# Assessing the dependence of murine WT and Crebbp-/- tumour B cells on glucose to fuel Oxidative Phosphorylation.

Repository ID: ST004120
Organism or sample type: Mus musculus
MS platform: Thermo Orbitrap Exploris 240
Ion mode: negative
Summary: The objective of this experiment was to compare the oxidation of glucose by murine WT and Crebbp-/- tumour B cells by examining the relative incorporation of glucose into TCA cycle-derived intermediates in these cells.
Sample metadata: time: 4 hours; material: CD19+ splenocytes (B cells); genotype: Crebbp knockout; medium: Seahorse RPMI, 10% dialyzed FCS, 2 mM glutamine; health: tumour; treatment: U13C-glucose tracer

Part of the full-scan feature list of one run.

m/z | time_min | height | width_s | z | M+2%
73.030 | 16.29 | 3.9e5 | 10 | - | -
180.958 | 16.29 | 4.1e4 | 195 | - | -
94.993 | 16.32 | 4.0e5 | 70 | - | -
158.944 | 16.32 | 5.0e4 | 89 | - | -
90.971 | 16.34 | 4.7e5 | 54 | - | -
394.851 | 16.34 | 4.0e4 | 57 | - | -
195.906 | 16.36 | 1.8e5 | 4 | - | -
117.929 | 16.36 | 1.6e5 | 4 | - | -
272.883 | 16.36 | 8.8e4 | 7 | - | -
118.918 | 16.36 | 6.8e4 | 4 | - | -
103.999 | 16.36 | 4.0e4 | 212 | - | -
165.058 | 16.37 | 6.4e4 | 8 | - | -
91.022 | 16.40 | 5.1e5 | 24 | - | -
194.952 | 16.40 | 1.1e5 | 182 | - | -
224.916 | 16.40 | 6.3e4 | 85 | - | -
294.912 | 16.42 | 5.2e4 | 156 | - | -
162.960 | 16.44 | 1.8e5 | 18 | - | -
328.879 | 16.45 | 9.6e4 | 93 | - | -
134.986 | 16.47 | 3.9e4 | 183 | - | -
73.030 | 16.49 | 3.9e5 | 11 | - | -
195.906 | 16.50 | 3.0e5 | 4 | - | -
123.946 | 16.50 | 2.4e5 | 7 | - | -
117.929 | 16.50 | 2.2e5 | 4 | - | -
114.934 | 16.50 | 9.4e4 | 9 | - | -
118.918 | 16.50 | 7.8e4 | 5 | - | -
94.993 | 16.54 | 4.3e5 | 20 | - | -
222.915 | 16.54 | 2.4e5 | 201 | - | -
196.936 | 16.54 | 7.9e4 | 200 | - | -
129.019 | 16.55 | 5.9e4 | 203 | - | -
258.891 | 16.55 | 4.5e4 | 151 | - | -
74.025 | 16.57 | 1.3e5 | 6 | - | -
78.959 | 16.57 | 6.5e4 | 203 | - | -
165.058 | 16.59 | 6.3e4 | 19 | - | -
74.025 | 16.64 | 1.3e5 | 10 | - | -
234.945 | 16.64 | 5.5e4 | 116 | - | -
156.943 | 16.67 | 2.3e5 | 199 | - | -
116.929 | 16.73 | 5.6e5 | 5 | - | -
117.929 | 16.73 | 6.3e4 | 4 | - | -
123.946 | 16.73 | 5.4e4 | 7 | - | -
73.030 | 16.75 | 4.0e5 | 11 | - | -
162.960 | 16.75 | 1.6e5 | 8 | - | -
192.920 | 16.77 | 6.4e4 | 176 | - | -
74.025 | 16.78 | 1.3e5 | 5 | - | -
165.058 | 16.82 | 6.4e4 | 9 | - | -
117.929 | 16.83 | 3.6e5 | 4 | - | -
195.906 | 16.83 | 2.2e5 | 4 | - | -
118.918 | 16.83 | 9.5e4 | 4 | - | -
354.878 | 16.90 | 4.3e4 | 165 | - | -
73.030 | 16.92 | 4.2e5 | 54 | - | -
74.025 | 16.93 | 1.2e5 | 4 | - | -
202.079 | 16.97 | 5.6e5 | 9 | - | -
169.098 | 16.97 | 3.9e5 | 25 | - | -
296.883 | 16.97 | 4.1e4 | 187 | - | -
162.960 | 16.98 | 1.4e5 | 10 | - | -
96.970 | 17.00 | 3.9e5 | 75 | - | -
74.025 | 17.00 | 1.2e5 | 11 | - | -
117.929 | 17.05 | 2.0e5 | 4 | - | -
123.946 | 17.05 | 1.5e5 | 6 | - | -
114.934 | 17.05 | 8.8e4 | 8 | - | -
118.918 | 17.05 | 7.5e4 | 4 | - | -
195.906 | 17.08 | 1.7e5 | 6 | - | -
272.883 | 17.08 | 7.5e4 | 8 | - | -
192.912 | 17.08 | 5.8e4 | 9 | - | -
165.058 | 17.10 | 6.8e4 | 17 | - | -
94.993 | 17.12 | 4.3e5 | 29 | - | -
162.960 | 17.12 | 1.2e5 | 5 | - | -
74.994 | 17.12 | 5.1e4 | 191 | - | -
106.041 | 17.15 | 4.3e4 | 5 | - | -
169.098 | 17.21 | 4.0e5 | 23 | - | -
194.906 | 17.25 | 6.7e5 | 4 | - | -
202.079 | 17.25 | 5.7e5 | 23 | - | -
123.946 | 17.25 | 2.1e5 | 5 | - | -
117.929 | 17.25 | 1.9e5 | 4 | - | -
74.025 | 17.25 | 1.4e5 | 12 | - | -
114.934 | 17.25 | 8.2e4 | 6 | - | -
118.918 | 17.25 | 8.1e4 | 4 | - | -
165.058 | 17.26 | 6.1e4 | 6 | - | -
195.906 | 17.35 | 1.2e5 | 4 | - | -
169.098 | 17.46 | 4.0e5 | 8 | - | -
94.993 | 17.46 | 3.9e5 | 23 | - | -
74.025 | 17.46 | 1.3e5 | 10 | - | -
254.919 | 17.53 | 1.3e5 | 178 | - | -
91.022 | 17.57 | 5.0e5 | 50 | - | -
250.948 | 17.57 | 1.8e5 | 189 | - | -
90.971 | 17.61 | 5.4e5 | 71 | - | -
74.025 | 17.62 | 1.4e5 | 10 | - | -
165.058 | 17.62 | 7.3e4 | 19 | - | -
202.079 | 17.64 | 5.6e5 | 20 | - | -
169.098 | 17.67 | 4.4e5 | 12 | - | -
256.890 | 17.67 | 7.3e4 | 159 | - | -
154.960 | 17.67 | 4.9e4 | 180 | - | -
191.020 | 17.69 | 1.8e5 | 188 | - | -
169.098 | 17.72 | 4.6e5 | 7 | - | -
202.079 | 17.74 | 5.3e5 | 4 | - | -
91.022 | 17.74 | 4.9e5 | 4 | - | -
94.993 | 17.74 | 4.0e5 | 4 | - | -
73.030 | 17.74 | 4.0e5 | 4 | - | -
162.960 | 17.77 | 9.7e4 | 10 | - | -
96.970 | 17.79 | 3.7e5 | 100 | - | -
123.946 | 17.79 | 2.1e5 | 8 | - | -
